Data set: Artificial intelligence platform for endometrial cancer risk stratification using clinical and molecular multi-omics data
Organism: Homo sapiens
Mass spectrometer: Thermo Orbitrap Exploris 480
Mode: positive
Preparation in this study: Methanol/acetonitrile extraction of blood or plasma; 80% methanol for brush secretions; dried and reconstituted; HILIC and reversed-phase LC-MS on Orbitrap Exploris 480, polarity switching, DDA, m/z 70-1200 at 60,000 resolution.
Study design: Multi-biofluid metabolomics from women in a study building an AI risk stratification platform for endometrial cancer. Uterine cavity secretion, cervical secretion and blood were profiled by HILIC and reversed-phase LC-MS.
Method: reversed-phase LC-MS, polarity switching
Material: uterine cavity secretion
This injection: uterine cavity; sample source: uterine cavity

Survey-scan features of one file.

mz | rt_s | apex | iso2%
799.603 | 588 | 7.9e5 | -
72.081 | 588 | 1.1e7 | -
76.076 | 588 | 9.8e6 | -
75.055 | 588 | 5.9e6 | -
653.440 | 588 | 2.1e6 | -
602.471 | 588 | 8.6e5 | -
501.349 | 588 | 8.0e5 | -
561.487 | 588 | 7.3e5 | -
90.091 | 589 | 9.4e6 | -
711.494 | 589 | 3.1e6 | -
250.257 | 589 | 1.2e6 | -
670.467 | 589 | 7.2e5 | -
321.315 | 590 | 1.1e7 | -
675.675 | 590 | 6.6e6 | -
303.305 | 590 | 2.8e6 | -
878.569 | 590 | 1.7e6 | 26
268.264 | 590 | 1.4e6 | -
429.372 | 590 | 1.2e6 | -
282.279 | 590 | 1.2e6 | -
254.248 | 590 | 1.1e6 | -
329.243 | 590 | 9.4e5 | -
296.295 | 590 | 7.8e5 | -
240.232 | 590 | 7.7e5 | -
212.201 | 590 | 7.1e5 | -
100.112 | 590 | 8.6e6 | -
366.322 | 590 | 4.1e6 | -
682.581 | 590 | 8.5e5 | -
398.363 | 591 | 2.9e6 | -
826.661 | 591 | 2.8e6 | -
894.600 | 591 | 1.3e6 | -
811.664 | 591 | 1.1e6 | -
770.604 | 592 | 8.6e6 | -
828.553 | 592 | 9.1e5 | -
429.315 | 592 | 5.0e6 | -
606.449 | 592 | 6.8e5 | -
393.370 | 593 | 9.0e6 | -
730.573 | 593 | 1.3e6 | -
380.352 | 594 | 9.9e5 | -
782.636 | 594 | 3.5e6 | 14
480.513 | 594 | 2.4e6 | -
